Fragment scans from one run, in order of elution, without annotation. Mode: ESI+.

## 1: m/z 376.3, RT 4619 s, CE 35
|M/Z|relative abundance %|
|:---|:---|
|177.1|11|
|319.3|18|
|322.5|11|
|327.1|16|
|334.8|17|
|340.7|18|
|341.3|59|
|344.9|11|
|358.3|94|
|359.2|100|

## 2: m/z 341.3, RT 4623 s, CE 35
|M/Z|relative abundance %|
|:---|:---|
|307.2|3|
|325.2|100|

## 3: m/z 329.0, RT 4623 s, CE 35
|M/Z|relative abundance %|
|:---|:---|
|98.9|3|
|174.9|19|
|176.8|11|
|214.0|4|
|250.9|51|
|252.9|100|
|292.3|3|
|297.2|3|
|310.2|34|
|311.3|8|

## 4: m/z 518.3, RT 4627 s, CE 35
|M/Z|relative abundance %|
|:---|:---|
|183.9|100|
|500.3|68|

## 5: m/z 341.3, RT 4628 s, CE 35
|M/Z|relative abundance %|
|:---|:---|
|307.2|4|
|325.2|100|

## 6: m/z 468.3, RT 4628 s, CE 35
|M/Z|relative abundance %|
|:---|:---|
|184.0|34|
|422.4|2|
|450.3|100|

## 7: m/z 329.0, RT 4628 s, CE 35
|M/Z|relative abundance %|
|:---|:---|
|98.9|6|
|174.9|17|
|176.9|10|
|214.1|2|
|250.8|55|
|252.9|100|
|287.9|3|
|297.3|2|
|310.2|37|
|311.1|14|

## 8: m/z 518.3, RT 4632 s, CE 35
|M/Z|relative abundance %|
|:---|:---|
|184.0|100|
|500.3|61|

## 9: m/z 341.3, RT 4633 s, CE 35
|M/Z|relative abundance %|
|:---|:---|
|307.3|4|
|325.2|100|

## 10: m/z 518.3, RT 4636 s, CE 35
|M/Z|relative abundance %|
|:---|:---|
|184.0|100|
|500.3|69|

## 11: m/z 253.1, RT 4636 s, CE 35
|M/Z|relative abundance %|
|:---|:---|
|151.0|100|
|152.0|72|
|176.0|15|
|186.1|12|
|205.9|18|
|218.0|25|
|226.1|21|
|236.0|82|
|237.1|17|
|239.0|34|

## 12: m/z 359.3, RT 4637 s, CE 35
|M/Z|relative abundance %|
|:---|:---|
|133.0|2|
|247.3|3|
|251.2|15|
|265.3|8|
|271.0|3|
|278.3|3|
|285.1|3|
|313.1|2|
|323.3|4|
|341.2|100|

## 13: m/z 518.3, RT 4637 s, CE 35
|M/Z|relative abundance %|
|:---|:---|
|184.0|87|
|185.0|25|
|335.5|2|
|445.1|4|
|461.3|4|
|477.2|3|
|501.3|100|

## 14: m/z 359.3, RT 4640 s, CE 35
|M/Z|relative abundance %|
|:---|:---|
|197.0|2|
|219.2|6|
|247.2|3|
|251.2|16|
|255.0|4|
|278.2|7|
|323.3|4|
|324.0|3|
|341.2|100|
|350.1|13|

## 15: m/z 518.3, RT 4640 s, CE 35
|M/Z|relative abundance %|
|:---|:---|
|184.0|65|
|185.0|14|
|337.3|2|
|500.7|13|
|501.4|100|
|509.9|4|

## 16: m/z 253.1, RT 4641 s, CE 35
|M/Z|relative abundance %|
|:---|:---|
|128.8|19|
|129.8|14|
|150.9|73|
|152.0|100|
|176.1|12|
|206.0|13|
|218.1|15|
|226.1|36|
|236.0|52|
|239.2|25|

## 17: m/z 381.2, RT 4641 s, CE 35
|M/Z|relative abundance %|
|:---|:---|
|267.0|3|
|275.3|3|
|307.3|3|
|321.6|4|
|323.1|4|
|335.2|3|
|345.5|3|
|363.2|100|
|364.2|9|
|369.7|4|

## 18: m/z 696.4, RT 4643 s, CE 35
|M/Z|relative abundance %|
|:---|:---|
|245.4|22|
|263.4|31|
|337.2|100|
|355.0|74|
|440.9|26|
|516.7|45|
|650.8|52|
|654.1|29|
|664.3|22|
|678.9|94|

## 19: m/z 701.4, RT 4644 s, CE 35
|M/Z|relative abundance %|
|:---|:---|
|347.2|15|
|421.1|6|
|539.4|100|
|540.4|28|

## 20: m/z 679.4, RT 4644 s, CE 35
|M/Z|relative abundance %|
|:---|:---|
|313.4|20|
|403.5|27|
|417.4|28|
|419.3|45|
|515.1|19|
|526.0|46|
|587.4|21|
|617.3|22|
|643.0|40|
|661.3|100|

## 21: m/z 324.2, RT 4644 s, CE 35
|M/Z|relative abundance %|
|:---|:---|
|212.0|3|
|268.1|100|

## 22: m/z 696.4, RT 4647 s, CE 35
|M/Z|relative abundance %|
|:---|:---|
|263.1|25|
|337.4|32|
|354.4|7|
|355.2|100|
|439.4|11|
|459.0|20|
|476.0|10|
|499.3|35|
|516.9|55|
|678.6|67|

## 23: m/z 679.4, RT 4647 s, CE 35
|M/Z|relative abundance %|
|:---|:---|
|313.3|44|
|406.7|53|
|445.7|40|
|453.5|32|
|504.3|60|
|543.6|50|
|549.6|32|
|640.5|48|
|647.3|36|
|661.0|100|

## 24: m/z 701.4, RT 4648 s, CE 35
|M/Z|relative abundance %|
|:---|:---|
|347.2|13|
|421.2|6|
|539.4|100|
|540.3|20|

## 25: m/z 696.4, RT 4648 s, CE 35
|M/Z|relative abundance %|
|:---|:---|
|355.8|100|
|500.4|24|
|517.7|37|
|579.9|20|
|621.4|20|
|662.4|28|
|673.6|28|
|678.9|19|
|679.8|35|
|680.5|20|

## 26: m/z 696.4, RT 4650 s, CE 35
|M/Z|relative abundance %|
|:---|:---|
|245.2|18|
|263.2|16|
|337.3|45|
|355.0|100|
|499.2|18|
|516.6|41|
|517.4|12|
|661.1|12|
|664.2|23|
|678.5|39|

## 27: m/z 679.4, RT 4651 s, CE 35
|M/Z|relative abundance %|
|:---|:---|
|212.9|45|
|345.3|29|
|361.2|34|
|461.1|27|
|549.6|26|
|619.5|45|
|651.4|38|
|652.5|26|
|660.9|100|
|661.7|99|

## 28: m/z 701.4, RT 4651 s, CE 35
|M/Z|relative abundance %|
|:---|:---|
|347.1|13|
|421.1|4|
|539.4|100|
|540.4|22|

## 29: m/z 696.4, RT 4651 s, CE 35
|M/Z|relative abundance %|
|:---|:---|
|263.3|58|
|338.5|72|
|355.2|66|
|356.2|100|
|379.1|28|
|500.4|65|
|516.9|39|
|518.0|98|
|665.2|35|
|679.3|70|

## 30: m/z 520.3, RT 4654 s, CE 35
|M/Z|relative abundance %|
|:---|:---|
|184.0|19|
|185.0|10|
|186.0|6|
|500.6|5|
|502.3|100|

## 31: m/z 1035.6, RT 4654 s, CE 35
|M/Z|relative abundance %|
|:---|:---|
|500.3|35|
|518.3|100|
|532.3|8|
|621.2|8|

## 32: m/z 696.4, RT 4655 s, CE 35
|M/Z|relative abundance %|
|:---|:---|
|263.2|39|
|312.7|21|
|338.2|25|
|355.2|100|
|356.3|68|
|500.1|39|
|517.2|24|
|662.5|25|
|679.5|98|
|680.2|48|

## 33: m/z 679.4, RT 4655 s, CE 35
|M/Z|relative abundance %|
|:---|:---|
|473.4|58|
|476.8|37|
|518.5|69|
|549.1|40|
|592.1|100|
|592.8|34|
|612.8|70|
|660.5|46|
|661.5|53|
|662.3|32|

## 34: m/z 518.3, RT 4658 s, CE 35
|M/Z|relative abundance %|
|:---|:---|
|184.1|33|
|500.3|100|

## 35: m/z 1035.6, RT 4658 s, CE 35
|M/Z|relative abundance %|
|:---|:---|
|500.4|34|
|518.3|100|
|532.4|6|
|621.2|9|

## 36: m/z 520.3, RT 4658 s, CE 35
|M/Z|relative abundance %|
|:---|:---|
|184.0|18|
|185.0|9|
|186.0|4|
|500.4|3|
|502.3|100|

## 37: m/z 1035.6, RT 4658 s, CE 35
|M/Z|relative abundance %|
|:---|:---|
|500.3|36|
|501.4|8|
|518.3|100|
|519.2|21|
|532.4|7|
|533.4|2|
|621.2|9|
|622.3|3|

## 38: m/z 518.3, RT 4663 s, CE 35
|M/Z|relative abundance %|
|:---|:---|
|184.0|33|
|500.3|100|

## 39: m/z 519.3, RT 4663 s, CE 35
|M/Z|relative abundance %|
|:---|:---|
|184.0|26|
|185.0|7|
|501.3|100|

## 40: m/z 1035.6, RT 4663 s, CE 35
|M/Z|relative abundance %|
|:---|:---|
|500.3|34|
|518.4|100|
|532.3|8|
|621.3|8|

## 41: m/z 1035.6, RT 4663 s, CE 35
|M/Z|relative abundance %|
|:---|:---|
|500.4|34|
|501.4|7|
|518.3|100|
|519.3|18|
|532.3|7|
|621.2|11|
|622.3|3|

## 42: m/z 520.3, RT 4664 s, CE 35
|M/Z|relative abundance %|
|:---|:---|
|184.0|20|
|185.0|8|
|186.0|5|
|335.3|2|
|500.3|3|
|502.3|100|

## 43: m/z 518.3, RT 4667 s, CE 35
|M/Z|relative abundance %|
|:---|:---|
|184.1|31|
|500.3|100|

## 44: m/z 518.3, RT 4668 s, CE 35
|M/Z|relative abundance %|
|:---|:---|
|184.0|52|
|185.0|9|
|500.4|59|
|501.3|100|

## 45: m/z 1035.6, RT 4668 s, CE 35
|M/Z|relative abundance %|
|:---|:---|
|500.4|34|
|501.4|8|
|518.3|100|
|519.3|26|
|532.3|7|
|621.2|8|
|622.2|3|

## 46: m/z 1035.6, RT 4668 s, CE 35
|M/Z|relative abundance %|
|:---|:---|
|500.3|24|
|501.3|37|
|502.5|17|
|518.3|80|
|519.3|100|
|520.3|62|
|533.4|9|
|621.2|7|
|622.3|10|
|623.3|9|

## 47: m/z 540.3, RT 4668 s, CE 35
|M/Z|relative abundance %|
|:---|:---|
|481.2|100|

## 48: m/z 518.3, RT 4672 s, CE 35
|M/Z|relative abundance %|
|:---|:---|
|184.0|34|
|185.0|8|
|500.5|16|
|501.3|100|

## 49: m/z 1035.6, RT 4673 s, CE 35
|M/Z|relative abundance %|
|:---|:---|
|500.3|25|
|501.4|43|
|502.4|14|
|518.3|86|
|519.3|100|
|520.3|60|
|532.5|6|
|621.1|6|
|622.4|13|
|623.2|9|

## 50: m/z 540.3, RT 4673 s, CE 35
|M/Z|relative abundance %|
|:---|:---|
|481.2|100|
|521.3|3|
|522.2|2|

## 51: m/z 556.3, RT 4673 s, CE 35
|M/Z|relative abundance %|
|:---|:---|
|221.3|2|
|258.8|7|
|317.7|2|
|415.4|2|
|497.2|100|
|504.9|2|
|538.4|2|
|539.0|3|
|540.5|4|
|556.5|2|

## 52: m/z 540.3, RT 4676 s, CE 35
|M/Z|relative abundance %|
|:---|:---|
|481.3|100|
|522.2|5|

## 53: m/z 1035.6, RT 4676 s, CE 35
|M/Z|relative abundance %|
|:---|:---|
|500.3|42|
|501.4|32|
|502.4|6|
|518.3|77|
|519.3|100|
|520.4|37|
|533.3|7|
|621.2|5|
|622.3|9|
|623.2|9|

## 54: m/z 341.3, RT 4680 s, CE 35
|M/Z|relative abundance %|
|:---|:---|
|307.3|3|
|325.2|100|

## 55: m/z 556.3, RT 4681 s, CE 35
|M/Z|relative abundance %|
|:---|:---|
|251.3|5|
|297.6|6|
|420.3|5|
|497.1|100|
|500.7|5|
|510.3|8|
|526.0|5|
|537.3|7|
|538.4|13|
|539.2|17|

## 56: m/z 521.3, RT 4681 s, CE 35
|M/Z|relative abundance %|
|:---|:---|
|184.0|17|
|185.0|8|
|186.0|15|
|279.0|3|
|335.3|13|
|336.2|35|
|463.4|3|
|501.3|9|
|502.8|32|
|503.5|100|

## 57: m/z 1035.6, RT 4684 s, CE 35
|M/Z|relative abundance %|
|:---|:---|
|500.4|35|
|518.3|100|
|532.5|3|
|621.3|11|
|976.1|3|

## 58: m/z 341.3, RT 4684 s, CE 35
|M/Z|relative abundance %|
|:---|:---|
|307.3|4|
|325.2|100|

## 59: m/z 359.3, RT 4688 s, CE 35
|M/Z|relative abundance %|
|:---|:---|
|123.0|2|
|247.3|3|
|251.2|16|
|253.3|2|
|265.3|7|
|278.4|5|
|323.1|6|
|341.2|100|
|343.0|2|

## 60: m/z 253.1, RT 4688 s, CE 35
|M/Z|relative abundance %|
|:---|:---|
|103.9|13|
|150.9|100|
|152.1|75|
|176.0|10|
|218.2|17|
|226.0|21|
|236.0|72|
|237.2|12|
|238.5|22|
|239.2|26|

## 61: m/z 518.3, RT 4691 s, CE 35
|M/Z|relative abundance %|
|:---|:---|
|184.1|33|
|500.3|100|

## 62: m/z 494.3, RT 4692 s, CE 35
|M/Z|relative abundance %|
|:---|:---|
|184.0|100|
|476.4|48|

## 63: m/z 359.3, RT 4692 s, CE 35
|M/Z|relative abundance %|
|:---|:---|
|132.9|3|
|246.8|4|
|251.3|16|
|265.2|6|
|268.9|2|
|299.2|3|
|313.2|3|
|323.2|10|
|341.3|100|
|342.3|3|

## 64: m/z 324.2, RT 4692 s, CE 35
|M/Z|relative abundance %|
|:---|:---|
|212.0|4|
|268.1|100|

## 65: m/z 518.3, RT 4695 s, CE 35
|M/Z|relative abundance %|
|:---|:---|
|184.0|37|
|500.3|100|

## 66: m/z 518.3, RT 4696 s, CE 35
|M/Z|relative abundance %|
|:---|:---|
|184.0|28|
|185.0|5|
|501.3|100|

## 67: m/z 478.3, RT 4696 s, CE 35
|M/Z|relative abundance %|
|:---|:---|
|337.2|100|
|460.2|4|

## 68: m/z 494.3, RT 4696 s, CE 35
|M/Z|relative abundance %|
|:---|:---|
|184.0|100|
|476.3|47|

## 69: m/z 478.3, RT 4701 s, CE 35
|M/Z|relative abundance %|
|:---|:---|
|337.3|100|
|460.2|4|

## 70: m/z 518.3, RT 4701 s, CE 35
|M/Z|relative abundance %|
|:---|:---|
|184.0|34|
|500.3|100|

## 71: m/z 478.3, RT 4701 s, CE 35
|M/Z|relative abundance %|
|:---|:---|
|337.3|20|
|338.2|100|
|461.3|4|

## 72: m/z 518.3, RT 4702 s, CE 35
|M/Z|relative abundance %|
|:---|:---|
|184.0|30|
|185.0|7|
|501.3|100|

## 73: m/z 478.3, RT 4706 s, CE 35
|M/Z|relative abundance %|
|:---|:---|
|337.2|100|
|460.2|4|

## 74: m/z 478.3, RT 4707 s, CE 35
|M/Z|relative abundance %|
|:---|:---|
|337.3|100|
|338.2|76|
|460.2|5|
|461.2|4|

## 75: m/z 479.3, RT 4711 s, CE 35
|M/Z|relative abundance %|
|:---|:---|
|337.2|28|
|338.3|100|
|461.3|5|

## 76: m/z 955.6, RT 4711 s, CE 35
|M/Z|relative abundance %|
|:---|:---|
|305.3|6|
|337.3|60|
|478.1|100|
|773.4|3|
|926.6|4|

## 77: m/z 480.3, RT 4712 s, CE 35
|M/Z|relative abundance %|
|:---|:---|
|337.2|29|
|338.4|33|
|339.3|100|
|462.3|7|

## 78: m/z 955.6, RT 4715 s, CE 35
|M/Z|relative abundance %|
|:---|:---|
|337.4|84|
|457.0|3|
|478.1|100|
|638.5|7|
|645.4|3|
|894.5|9|
|909.6|4|
|918.9|2|

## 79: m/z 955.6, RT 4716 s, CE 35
|M/Z|relative abundance %|
|:---|:---|
|337.4|47|
|338.2|14|
|361.2|5|
|461.3|2|
|478.2|100|
|479.2|36|
|522.6|3|
|551.2|2|
|896.6|5|
|926.2|5|

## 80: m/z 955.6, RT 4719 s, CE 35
|M/Z|relative abundance %|
|:---|:---|
|337.3|70|
|441.5|6|
|477.7|14|
|478.3|100|
|551.4|7|
|714.2|8|
|775.1|6|
|855.2|11|
|865.2|11|
|920.9|5|

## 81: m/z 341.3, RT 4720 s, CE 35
|M/Z|relative abundance %|
|:---|:---|
|307.2|4|
|325.2|100|

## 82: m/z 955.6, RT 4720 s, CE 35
|M/Z|relative abundance %|
|:---|:---|
|307.4|9|
|337.5|33|
|478.2|100|
|479.2|82|
|581.2|4|
|678.3|6|
|722.7|12|
|775.2|18|
|919.7|9|
|938.7|5|

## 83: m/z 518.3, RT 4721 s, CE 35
|M/Z|relative abundance %|
|:---|:---|
|184.0|29|
|185.0|6|
|501.3|100|

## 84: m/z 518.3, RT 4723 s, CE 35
|M/Z|relative abundance %|
|:---|:---|
|183.9|38|
|500.3|100|

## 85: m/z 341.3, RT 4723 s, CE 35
|M/Z|relative abundance %|
|:---|:---|
|307.3|4|
|325.2|100|

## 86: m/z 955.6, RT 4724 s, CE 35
|M/Z|relative abundance %|
|:---|:---|
|337.4|24|
|338.2|10|
|478.2|92|
|479.0|100|
|569.2|11|
|900.3|20|
|921.2|9|

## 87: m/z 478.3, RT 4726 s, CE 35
|M/Z|relative abundance %|
|:---|:---|
|337.2|100|
|460.2|4|

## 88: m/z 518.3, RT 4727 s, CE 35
|M/Z|relative abundance %|
|:---|:---|
|184.0|39|
|500.4|100|

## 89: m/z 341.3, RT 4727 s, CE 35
|M/Z|relative abundance %|
|:---|:---|
|247.2|2|
|307.3|4|
|325.2|100|

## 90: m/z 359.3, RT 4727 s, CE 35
|M/Z|relative abundance %|
|:---|:---|
|135.0|2|
|247.2|2|
|251.1|18|
|265.1|6|
|323.0|9|
|341.2|100|

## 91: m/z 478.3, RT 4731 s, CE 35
|M/Z|relative abundance %|
|:---|:---|
|337.3|100|
|460.2|4|

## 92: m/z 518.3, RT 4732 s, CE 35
|M/Z|relative abundance %|
|:---|:---|
|184.0|38|
|500.3|100|

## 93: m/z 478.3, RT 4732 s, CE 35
|M/Z|relative abundance %|
|:---|:---|
|337.4|18|
|338.3|100|
|461.2|8|

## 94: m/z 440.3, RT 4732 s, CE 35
|M/Z|relative abundance %|
|:---|:---|
|158.9|3|
|184.1|3|
|209.2|3|
|299.3|64|
|379.1|3|
|381.5|3|
|384.0|2|
|422.1|100|

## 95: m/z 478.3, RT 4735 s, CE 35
|M/Z|relative abundance %|
|:---|:---|
|337.2|100|
|460.2|5|

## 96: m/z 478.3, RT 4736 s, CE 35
|M/Z|relative abundance %|
|:---|:---|
|337.3|16|
|338.3|100|
|461.2|7|

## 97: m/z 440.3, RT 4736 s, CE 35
|M/Z|relative abundance %|
|:---|:---|
|270.0|3|
|275.2|7|
|278.0|6|
|299.2|98|
|379.2|5|
|394.2|4|
|398.9|6|
|404.5|5|
|421.6|23|
|422.2|100|

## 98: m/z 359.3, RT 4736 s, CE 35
|M/Z|relative abundance %|
|:---|:---|
|187.2|2|
|233.1|2|
|247.2|4|
|251.2|17|
|265.3|9|
|278.4|3|
|313.1|2|
|315.3|3|
|323.2|6|
|341.2|100|

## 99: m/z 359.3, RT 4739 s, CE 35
|M/Z|relative abundance %|
|:---|:---|
|187.0|3|
|237.0|2|
|247.2|4|
|251.3|19|
|265.2|3|
|301.1|2|
|313.1|3|
|323.2|5|
|341.2|100|

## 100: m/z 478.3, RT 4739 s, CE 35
|M/Z|relative abundance %|
|:---|:---|
|337.2|12|
|338.3|100|
|461.2|12|

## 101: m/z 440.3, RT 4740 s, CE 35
|M/Z|relative abundance %|
|:---|:---|
|137.4|3|
|246.6|4|
|299.3|43|
|366.4|3|
|379.1|2|
|394.9|6|
|399.4|3|
|412.2|4|
|422.1|100|
|430.7|3|

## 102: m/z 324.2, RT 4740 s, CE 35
|M/Z|relative abundance %|
|:---|:---|
|211.9|3|
|268.1|100|

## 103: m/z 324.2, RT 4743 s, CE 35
|M/Z|relative abundance %|
|:---|:---|
|212.0|2|
|268.1|100|

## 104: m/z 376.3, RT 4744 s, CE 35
|M/Z|relative abundance %|
|:---|:---|
|163.0|16|
|273.4|18|
|313.3|18|
|324.7|15|
|327.2|27|
|331.5|14|
|341.2|100|
|345.0|26|
|358.1|90|
|359.1|75|

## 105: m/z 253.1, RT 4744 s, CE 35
|M/Z|relative abundance %|
|:---|:---|
|128.9|8|
|150.9|69|
|152.0|60|
|176.0|8|
|180.2|9|
|211.1|9|
|218.2|10|
|226.1|46|
|236.1|100|
|239.1|19|

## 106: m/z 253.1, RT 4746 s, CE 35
|M/Z|relative abundance %|
|:---|:---|
|129.9|10|
|151.0|100|
|152.0|59|
|206.0|20|
|210.0|13|
|212.1|10|
|218.2|14|
|226.2|15|
|236.0|68|
|239.1|25|

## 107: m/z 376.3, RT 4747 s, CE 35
|M/Z|relative abundance %|
|:---|:---|
|132.9|16|
|157.0|12|
|252.1|18|
|320.0|13|
|340.8|30|
|341.4|100|
|358.1|77|
|358.7|42|
|359.3|75|
|360.3|14|

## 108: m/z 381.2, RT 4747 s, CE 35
|M/Z|relative abundance %|
|:---|:---|
|281.3|2|
|308.4|4|
|335.3|3|
|363.2|100|
|364.1|4|
|381.2|2|

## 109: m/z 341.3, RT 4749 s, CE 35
|M/Z|relative abundance %|
|:---|:---|
|307.2|5|
|325.2|100|

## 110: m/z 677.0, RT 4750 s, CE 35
|M/Z|relative abundance %|
|:---|:---|
|364.8|19|
|421.2|13|
|488.5|7|
|515.3|100|
|612.6|6|
|619.6|7|
|641.1|8|
|653.5|10|
|658.5|21|
|659.4|8|

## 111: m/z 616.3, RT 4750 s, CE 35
|M/Z|relative abundance %|
|:---|:---|
|220.0|3|
|313.4|2|
|514.3|7|
|532.2|47|
|562.2|6|
|580.3|32|
|598.2|100|

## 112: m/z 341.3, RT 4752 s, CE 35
|M/Z|relative abundance %|
|:---|:---|
|307.3|3|
|325.2|100|

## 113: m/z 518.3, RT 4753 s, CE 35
|M/Z|relative abundance %|
|:---|:---|
|184.1|36|
|500.4|100|

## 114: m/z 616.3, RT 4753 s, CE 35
|M/Z|relative abundance %|
|:---|:---|
|514.4|9|
|532.3|68|
|562.2|13|
|580.2|45|
|597.7|6|
|598.3|100|
|599.2|2|

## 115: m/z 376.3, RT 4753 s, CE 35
|M/Z|relative abundance %|
|:---|:---|
|132.9|15|
|155.0|24|
|219.0|28|
|233.9|17|
|286.3|18|
|327.1|28|
|332.2|51|
|341.0|100|
|358.3|83|
|359.3|62|

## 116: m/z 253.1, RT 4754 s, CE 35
|M/Z|relative abundance %|
|:---|:---|
|151.0|94|
|152.0|100|
|152.9|18|
|176.1|20|
|195.0|14|
|212.7|15|
|218.2|17|
|226.1|23|
|236.0|62|
|239.2|29|

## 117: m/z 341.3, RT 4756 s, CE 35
|M/Z|relative abundance %|
|:---|:---|
|307.2|5|
|325.2|100|

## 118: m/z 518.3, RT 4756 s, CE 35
|M/Z|relative abundance %|
|:---|:---|
|184.0|43|
|500.4|100|

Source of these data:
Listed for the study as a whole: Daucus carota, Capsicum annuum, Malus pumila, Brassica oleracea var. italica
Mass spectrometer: LTQ-FT (Thermo Fisher Scientific)
Sample: organism: Cucurbita maxima; tissue: fruit; isolate: KDRI2022_SE62_KP014
Project: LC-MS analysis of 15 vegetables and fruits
